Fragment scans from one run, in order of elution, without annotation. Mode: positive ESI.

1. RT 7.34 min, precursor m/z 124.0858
strong (>30%): 79.019 113.034 124.084

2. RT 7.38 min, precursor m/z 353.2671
strong (>30%): 85.100 90.055 97.045 107.084 114.088 117.073 121.099 149.017 163.074 163.115 181.192 193.191 253.257 261.228 267.232 269.149 291.268 321.316 331.187 331.304 353.270
medium (5-30%): 106.951 153.986 185.155 250.836 313.299 332.309 333.296 348.312 349.311

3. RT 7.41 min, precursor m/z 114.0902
strong (>30%): 114.089
medium (5-30%): 91.540

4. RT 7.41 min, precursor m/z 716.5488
strong (>30%): 81.036 91.054 103.072 125.060 133.085 156.110 157.084 173.154 177.112 181.082 194.159 219.136 289.134 310.157 311.009 337.205 351.310 374.772 378.297 397.263 402.219 449.317 465.345 469.367 477.247 503.300 548.406 559.345 560.356 642.885 663.445 664.496 671.478 699.516 699.554 716.555

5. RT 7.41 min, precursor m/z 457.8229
strong (>30%): 99.114 127.152 133.086 135.114 177.112 188.099 189.107 197.222 210.132 251.192 264.198 298.169 317.238 330.738 351.198 357.281 362.334 446.842 449.307 449.808
medium (5-30%): 111.043 115.072 121.103 199.125 217.143 283.175 295.688 340.707 349.214 379.327 399.318 426.682 450.321 450.831 455.236 457.818

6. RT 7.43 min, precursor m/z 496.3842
strong (>30%): 168.039 248.132 329.672 451.366 452.375 453.223 480.449 492.842 493.327 494.360 494.561 496.384
medium (5-30%): 133.081 169.198 179.106 189.088 190.959 205.079 222.139 267.261 297.215 361.237 382.333 417.334 419.224 426.747 431.231 435.884 441.242 456.849 459.321 470.780 481.390 493.212 493.368 494.423

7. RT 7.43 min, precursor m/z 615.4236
strong (>30%): 97.012 99.079 103.078 118.097 128.030 133.088 155.111 161.137 164.149 175.108 177.126 179.132 197.121 217.154 227.139 239.195 265.185 274.175 283.205 284.267 316.997 325.190 340.263 353.141 353.283 361.279 403.284 423.321 425.326 437.367 457.321 525.385 594.271 595.454 612.364 615.425

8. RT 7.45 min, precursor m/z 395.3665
strong (>30%): 109.102 115.074 155.103 159.115 177.113 203.182 207.202 241.192 336.154 347.682 353.264 354.274 355.206 361.899 377.370 378.324 395.363
medium (5-30%): 160.880 213.164 239.146 305.855 353.294 376.347

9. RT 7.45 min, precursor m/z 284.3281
strong (>30%): 95.088 109.098 110.101 117.124 123.116 196.173 216.920 219.207 231.268 239.226 243.231 248.280 266.253 282.276
medium (5-30%): 107.087

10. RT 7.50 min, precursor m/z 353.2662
strong (>30%): 95.012 131.087 186.220 200.152 206.196 237.140 239.171 245.039 262.202 301.163 331.305 332.070 332.295 333.205 337.220 338.345 351.294
medium (5-30%): 255.947 279.890 349.341

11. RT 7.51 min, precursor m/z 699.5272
strong (>30%): 95.087 133.087 227.127 229.148 269.133 337.183 495.358 546.792 682.527 683.467 697.443 699.520
medium (5-30%): 87.043 97.102 123.080 125.133 155.074 171.140 217.125 223.168 228.123 263.117 267.177 302.136 325.176 329.305 331.212 401.230 422.316 437.330 451.355 491.307 509.459 513.339 683.395 696.470

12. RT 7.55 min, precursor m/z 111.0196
strong (>30%): 96.973 99.012
medium (5-30%): 100.109 109.021

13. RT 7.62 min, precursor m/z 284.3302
strong (>30%): 284.331
medium (5-30%): 85.026 94.064 122.057 189.120 220.179 224.889 241.245 265.101 273.140
weak (<5%): 156.849 222.133

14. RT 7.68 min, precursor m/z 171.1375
strong (>30%): 130.934 130.964 138.989 148.980 171.136
medium (5-30%): 133.008

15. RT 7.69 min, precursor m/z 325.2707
strong (>30%): 325.270
medium (5-30%): 97.098 99.119 149.124 159.125 213.058 223.205 227.247 227.925 250.201 258.859 263.095 307.199 307.293 310.312 323.243

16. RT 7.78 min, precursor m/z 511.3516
strong (>30%): 89.059 117.092 133.087 134.087 144.076 166.090 177.114 188.103 221.140 232.130 254.143 265.146 300.233 313.317 344.255 375.197 410.292 505.673 511.345
medium (5-30%): 145.083 325.238 366.258 481.257 509.346

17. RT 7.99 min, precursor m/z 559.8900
strong (>30%): 89.059 133.087 227.130 301.166 485.364 549.895 551.373 551.884 557.413 559.895
medium (5-30%): 80.053 111.115 121.099 144.076 175.116 177.112 231.099 254.134 284.197 288.736 289.202 298.162 373.138 383.754 414.270 417.741 424.676 439.266 480.414 514.295 518.080 526.327 527.415 552.867 557.915 558.377

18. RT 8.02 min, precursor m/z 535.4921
strong (>30%): 89.075 140.091 168.137 371.304 415.325 501.408 507.436 526.974 527.482 529.948 530.451
medium (5-30%): 124.096 160.999 162.936 209.157 221.171 283.198 289.292 302.223 313.371 333.306 358.385 399.340 417.297 417.807 421.360 451.915 477.412 496.403 496.505 513.392 514.316 514.893 527.767 529.440

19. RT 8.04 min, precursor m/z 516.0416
strong (>30%): 123.121 177.170 227.205 245.222 313.386 395.362 483.534 505.059 507.528 516.042
medium (5-30%): 95.116 133.131 135.161 163.133 171.161 189.178 221.220 224.210 224.886 243.207 254.227 263.192 273.764 298.275 314.382 322.851 323.355 343.757 384.369 393.419 395.869 406.886 442.456 457.462 505.559 514.508

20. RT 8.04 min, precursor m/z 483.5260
strong (>30%): 133.132 177.174 221.210 243.234 362.349 481.513 483.529
medium (5-30%): 89.090 131.116 149.085 155.151 161.108 166.146 183.088 199.191 210.187 218.204 230.227 254.226 265.251 362.847 366.388 370.854 371.858 372.741 373.346 426.513 429.516 439.454 474.499 480.445 480.550 481.481

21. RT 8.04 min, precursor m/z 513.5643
strong (>30%): 89.088 90.094 105.104 123.119 135.145 149.180 151.176 166.149 177.177 178.170 187.157 188.222 189.224 231.202 232.208 243.207 250.986 254.230 255.291 276.256 284.241 295.292 298.261 313.382 319.896 327.325 361.291 384.369 389.316 433.435 480.454 493.578 502.467 507.040 507.519 513.568

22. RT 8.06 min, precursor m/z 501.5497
strong (>30%): 227.205 245.223 313.380 483.537 484.536
medium (5-30%): 95.115 97.134 105.104 105.118 123.121 125.138 133.132 135.131 153.140 156.070 171.158 175.203 178.197 185.127 189.178 197.158 215.250 228.207 237.299 243.211 246.227 249.281 314.391 315.383 373.025 411.406 481.513 482.473 482.519 484.861 501.552

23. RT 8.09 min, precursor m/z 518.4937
strong (>30%): 227.167 245.180 313.327 483.450 484.453
medium (5-30%): 107.102 125.117 171.130 172.131 189.144 189.165 228.169 246.178 314.330 393.840 485.459 516.446
weak (<5%): 85.112 95.100 133.107 135.101 141.117 157.901 212.883 213.783 227.212 228.096 243.166 245.106 245.274 257.255 352.265 360.337 481.435 484.130 515.518

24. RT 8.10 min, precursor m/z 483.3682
strong (>30%): 483.367
medium (5-30%): 89.060 95.082 97.096 101.098 109.062 109.100 113.053 125.097 127.035 153.087 171.093 177.092 183.111 189.114 195.097 207.108 221.157 227.132 228.126 239.241 305.168 313.271 381.289 393.919 409.344 435.363 435.395 436.362 449.297 450.296 466.714 467.386 473.187 481.344 481.379

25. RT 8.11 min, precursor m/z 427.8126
strong (>30%): 89.056 95.081 107.052 112.119 122.105 123.111 125.065 139.078 145.099 166.084 188.100 191.182 201.166 205.196 210.113 212.151 221.135 232.132 239.163 254.204 272.057 276.151 287.194 304.699 307.171 307.677 308.179 314.317 331.169 371.251 388.273 389.273 407.344 408.343 427.811

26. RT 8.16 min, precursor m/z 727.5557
strong (>30%): 111.046 133.083 137.137 141.102 155.179 157.085 163.112 175.092 177.110 183.060 185.115 191.179 193.125 195.091 205.193 221.136 223.124 243.113 250.116 271.958 343.252 429.261 452.395 453.376 469.324 511.350 656.516 695.489 724.412 724.487 725.951 727.552
medium (5-30%): 532.481 546.435 622.509 664.445

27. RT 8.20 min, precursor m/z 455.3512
strong (>30%): 95.087 97.104 121.099 123.118 137.133 149.128 151.155 159.078 159.118 177.127 179.177 191.179 201.121 201.161 203.104 203.176 215.146 217.156 227.133 229.163 231.178 241.186 243.174 247.168 258.191 272.168 303.193 305.212 371.290 395.339 397.324 415.216 423.314 437.329 437.354 453.361

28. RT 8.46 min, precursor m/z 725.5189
strong (>30%): 83.083 111.077 115.074 133.084 144.076 156.963 166.086 177.111 181.123 190.013 199.138 221.163 227.119 232.128 327.208 343.060 424.844 453.253 464.286 483.362 484.392 561.995 686.443 687.460 688.004 688.471 692.420 717.504 717.789 717.928 718.002 721.053 722.501 723.456 723.992 725.521

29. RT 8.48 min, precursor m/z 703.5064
strong (>30%): 133.086 188.110 499.351 697.454 701.494 703.500
medium (5-30%): 99.043 101.070 108.091 117.096 119.086 179.127 219.119 221.140 225.106 241.115 245.241 253.039 292.199 332.180 341.354 356.110 377.799 388.241 395.221 461.211 515.819 519.370 525.540 618.428 642.419 672.421 673.412 693.451 696.507 698.460

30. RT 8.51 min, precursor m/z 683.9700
strong (>30%): 122.064 135.087 189.115 547.356 613.717 642.432 653.474 681.002 681.486 683.966
medium (5-30%): 97.063 111.080 112.049 118.081 120.095 125.096 146.095 172.122 174.990 177.109 199.122 227.130 233.089 239.156 263.201 295.067 337.092 348.294 415.247 431.203 642.926 659.398 663.887 665.455 676.416 682.138

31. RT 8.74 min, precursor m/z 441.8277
strong (>30%): 89.056 112.087 120.066 133.084 176.023 177.106 188.100 210.117 211.865 215.179 219.034 273.075 283.049 285.234 307.186 307.674 308.047 354.312 371.186 383.338 385.353 387.118 401.340 409.831 423.330 423.371 425.361 433.318 433.816 439.328 439.342 439.359 439.841

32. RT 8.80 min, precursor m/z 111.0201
strong (>30%): 95.062 97.951 98.010 100.008 101.014 102.867 109.015 111.017
medium (5-30%): 109.048

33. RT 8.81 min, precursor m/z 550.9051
strong (>30%): 107.087 109.075 115.111 117.091 121.069 133.036 159.142 166.102 168.029 173.151 183.133 185.137 225.107 231.192 241.199 243.171 249.212 289.240 298.736 301.236 311.834 371.099 371.242 393.292 429.278 482.370 516.476 527.997 537.006 540.398 542.397 542.879 548.400 550.912

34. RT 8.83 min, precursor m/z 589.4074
strong (>30%): 333.161 587.391 589.410
medium (5-30%): 80.952 97.099 121.029 133.084 135.075 140.067 165.053 167.113 175.111 185.893 189.014 203.174 237.168 263.160 307.179 313.219 319.101 334.168 335.179 337.107 339.330 352.903 365.240 373.270 387.718 394.823 422.341 427.359 477.344 552.433 553.387 567.283 587.517

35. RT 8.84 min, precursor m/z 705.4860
strong (>30%): 703.481 705.476
medium (5-30%): 83.024 111.115 139.151 143.110 171.104 171.128 177.090 215.127 230.113 239.129 249.108 255.118 259.144 283.263 285.244 311.157 317.090 350.186 355.279 431.286 433.198 438.446 450.293 529.304 561.446 573.850 589.307 620.904 629.364 670.960 686.477 691.444 702.448 702.971

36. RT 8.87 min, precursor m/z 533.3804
strong (>30%): 533.380
medium (5-30%): 173.136 370.027
weak (<5%): 133.086 137.055 139.146 149.128 162.123 185.153 210.129 255.216 263.127 284.288 333.136 353.321 363.960 367.263 371.324 405.312 406.201 416.774 431.773 432.289 444.711 477.387 478.939 483.299 486.359 491.321 516.380 516.475 518.374 519.452 521.234 530.419 531.427

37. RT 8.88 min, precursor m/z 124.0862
strong (>30%): 124.087
medium (5-30%): 123.039 123.091 123.964 124.033

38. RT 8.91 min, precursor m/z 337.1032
strong (>30%): 191.105 337.107
medium (5-30%): 101.054 151.104 168.041 218.904 279.282 291.248 308.899 326.170 335.179

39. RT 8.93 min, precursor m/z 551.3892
strong (>30%): 551.390
medium (5-30%): 109.098 112.119 122.081 124.006 125.033 151.075 157.123 175.166 189.093 195.104 225.113 227.124 243.175 251.145 253.130 257.147 260.105 261.196 279.158 280.263 295.149 313.267 333.176 340.906 362.804 391.810 437.775 481.339 495.016 518.338 536.991 537.444 541.428 549.383 549.398

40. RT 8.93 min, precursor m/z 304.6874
strong (>30%): 113.059 132.946 139.987 165.078 173.968 175.978 176.117 195.119 199.029 204.041 205.116 211.110 221.060 230.879 236.993 253.906 262.837 279.905 284.177 287.201 292.070 293.181 293.250 293.681 294.184 296.109 301.218
medium (5-30%): 293.784

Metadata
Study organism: Homo sapiens
Acquired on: maXis
Preparation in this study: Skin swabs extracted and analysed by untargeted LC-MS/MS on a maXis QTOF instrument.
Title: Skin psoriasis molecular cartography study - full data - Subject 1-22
